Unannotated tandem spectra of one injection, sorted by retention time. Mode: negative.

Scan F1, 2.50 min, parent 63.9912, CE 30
++++, >50%: 63.9913.

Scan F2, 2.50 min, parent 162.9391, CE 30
++++, >50%: 61.9870. +++, 15-50%: 116.9197.

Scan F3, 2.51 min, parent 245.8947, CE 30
++++, >50%: 61.9870. +++, 15-50%: 199.9013 245.8949.

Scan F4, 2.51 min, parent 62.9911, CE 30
++++, >50%: 62.9841. +++, 15-50%: 62.9907.

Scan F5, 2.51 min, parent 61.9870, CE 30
++++, >50%: 61.9870.

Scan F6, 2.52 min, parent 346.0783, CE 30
++++, >50%: 61.9870.

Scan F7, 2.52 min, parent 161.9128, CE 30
++++, >50%: 115.9196. +++, 15-50%: 161.9128. ++, 4-15%: 61.9870.

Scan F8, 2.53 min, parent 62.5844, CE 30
++++, >50%: 61.9869. +, <4%: 62.9839 62.9911.

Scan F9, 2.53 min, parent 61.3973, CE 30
++++, >50%: 61.3949 61.5799 61.8529. +++, 15-50%: 61.3985.

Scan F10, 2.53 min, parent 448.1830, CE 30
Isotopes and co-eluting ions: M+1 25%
++++, >50%: 61.9871.

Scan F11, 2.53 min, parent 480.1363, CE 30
++++, >50%: 61.9870.

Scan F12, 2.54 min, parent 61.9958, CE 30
++++, >50%: 61.9870.

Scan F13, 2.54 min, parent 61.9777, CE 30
++++, >50%: 61.9870.

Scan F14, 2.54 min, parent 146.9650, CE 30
++++, >50%: 61.9871.

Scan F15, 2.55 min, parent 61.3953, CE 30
++++, >50%: 61.3960 61.8536.

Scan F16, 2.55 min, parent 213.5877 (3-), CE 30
++++, >50%: 61.9870 103.9190 149.9122. +++, 15-50%: 195.9053. ++, 4-15%: 167.9228. +, <4%: 51.3533 57.3292 64.9689 108.5293 116.4055 170.1777 199.1506 200.9946 505.4716.

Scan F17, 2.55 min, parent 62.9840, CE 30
++++, >50%: 62.9841. +++, 15-50%: 62.9910.

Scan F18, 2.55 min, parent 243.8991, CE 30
++++, >50%: 61.9871. +++, 15-50%: 197.9061 243.8995. ++, 4-15%: 215.9206. +, <4%: 72.9918 103.9190 151.9148.

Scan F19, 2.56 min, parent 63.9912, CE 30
++++, >50%: 63.9913.

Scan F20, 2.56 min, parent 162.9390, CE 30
++++, >50%: 61.9870. +++, 15-50%: 116.9197.

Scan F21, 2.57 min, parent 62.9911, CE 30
++++, >50%: 62.9841. +++, 15-50%: 62.9909.

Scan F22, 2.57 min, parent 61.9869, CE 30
++++, >50%: 61.9870.

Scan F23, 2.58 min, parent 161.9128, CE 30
++++, >50%: 115.9196. +++, 15-50%: 161.9128. ++, 4-15%: 61.9871.

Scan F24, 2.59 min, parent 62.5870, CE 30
++++, >50%: 61.9869. +, <4%: 62.9839 62.9910.

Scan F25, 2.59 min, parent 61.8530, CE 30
++++, >50%: 61.9870.

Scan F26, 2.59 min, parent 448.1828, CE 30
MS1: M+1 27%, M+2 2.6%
++++, >50%: 61.9870.

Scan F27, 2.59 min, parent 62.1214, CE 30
++++, >50%: 61.9870.

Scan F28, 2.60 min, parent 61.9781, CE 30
++++, >50%: 61.9870.

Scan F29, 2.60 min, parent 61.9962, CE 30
++++, >50%: 61.9870.

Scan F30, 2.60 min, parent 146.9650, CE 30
++++, >50%: 61.9870.

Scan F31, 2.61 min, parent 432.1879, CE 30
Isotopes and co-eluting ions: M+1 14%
++++, >50%: 61.9871.

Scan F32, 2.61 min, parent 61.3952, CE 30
++++, >50%: 61.3953 61.8545.

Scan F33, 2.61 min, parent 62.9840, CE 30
++++, >50%: 62.9841. +++, 15-50%: 62.9911.

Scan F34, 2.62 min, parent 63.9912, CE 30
++++, >50%: 63.9913.

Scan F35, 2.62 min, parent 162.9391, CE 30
++++, >50%: 61.9870. +++, 15-50%: 116.9197.

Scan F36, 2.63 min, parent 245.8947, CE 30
++++, >50%: 61.9870. +++, 15-50%: 199.9013 245.8949.

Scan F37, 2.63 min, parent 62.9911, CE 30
++++, >50%: 62.9841. +++, 15-50%: 62.9908.

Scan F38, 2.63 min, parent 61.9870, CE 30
++++, >50%: 61.9870.

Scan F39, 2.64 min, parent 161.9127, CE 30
++++, >50%: 115.9196. +++, 15-50%: 161.9128. ++, 4-15%: 61.9871.

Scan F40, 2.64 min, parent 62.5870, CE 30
++++, >50%: 61.9869. +, <4%: 62.9839 62.9910.

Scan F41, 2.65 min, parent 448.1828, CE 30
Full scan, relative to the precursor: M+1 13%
++++, >50%: 61.9870.

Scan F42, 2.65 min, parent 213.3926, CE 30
++++, >50%: 61.9871 103.9191 149.9123. +++, 15-50%: 195.9050. +, <4%: 64.9691 167.9227.

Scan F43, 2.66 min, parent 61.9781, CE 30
++++, >50%: 61.9870.

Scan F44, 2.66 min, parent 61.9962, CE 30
++++, >50%: 61.9870.

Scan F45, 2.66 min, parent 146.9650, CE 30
++++, >50%: 61.9870.

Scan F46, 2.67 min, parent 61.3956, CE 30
++++, >50%: 61.3963 61.8529. +++, 15-50%: 61.3923.

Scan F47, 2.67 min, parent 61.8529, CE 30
++++, >50%: 61.9870.

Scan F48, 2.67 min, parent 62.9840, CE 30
++++, >50%: 62.9841. +++, 15-50%: 62.9910.

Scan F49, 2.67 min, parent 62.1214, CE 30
++++, >50%: 61.9870.

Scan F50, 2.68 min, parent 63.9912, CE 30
++++, >50%: 63.9913.

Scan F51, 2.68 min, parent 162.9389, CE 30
++++, >50%: 61.9870. +++, 15-50%: 116.9197.

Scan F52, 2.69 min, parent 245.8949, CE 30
++++, >50%: 61.9870. +++, 15-50%: 199.9012 245.8948. +, <4%: 153.9085.

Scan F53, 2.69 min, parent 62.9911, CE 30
++++, >50%: 62.9841. +++, 15-50%: 62.9908.

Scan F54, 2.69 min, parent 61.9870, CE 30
++++, >50%: 61.9870.

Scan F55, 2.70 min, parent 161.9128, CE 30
++++, >50%: 115.9196. +++, 15-50%: 161.9128. ++, 4-15%: 61.9871.

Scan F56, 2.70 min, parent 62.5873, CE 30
++++, >50%: 61.9869. +, <4%: 62.9839 62.9909.

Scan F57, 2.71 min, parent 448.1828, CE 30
++++, >50%: 61.9871.

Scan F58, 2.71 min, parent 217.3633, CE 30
++++, >50%: 85.0285 124.8907 188.8951. +++, 15-50%: 59.0128 111.0081 115.0026 116.9277 175.0239.

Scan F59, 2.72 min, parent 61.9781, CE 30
++++, >50%: 61.9870.

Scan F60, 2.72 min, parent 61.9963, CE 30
++++, >50%: 61.9870.

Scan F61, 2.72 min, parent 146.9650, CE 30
++++, >50%: 61.9870.

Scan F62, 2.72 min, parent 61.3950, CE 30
++++, >50%: 61.3959 61.8530.

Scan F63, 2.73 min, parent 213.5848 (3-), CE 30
++++, >50%: 61.9870 103.9191 149.9123. +++, 15-50%: 195.9057. ++, 4-15%: 167.9236. +, <4%: 53.7821 86.5528 99.3381 154.5112 171.8295 346.5883 524.2076 550.1120.

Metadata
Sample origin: Arabidopsis thaliana
Acquired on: Thermo Q Exactive HF hybrid Orbitrap
Method: HILIC amide, negative mode
Material: plant tissue
Project: Arabidopsis Nit1 knockout metabolomics
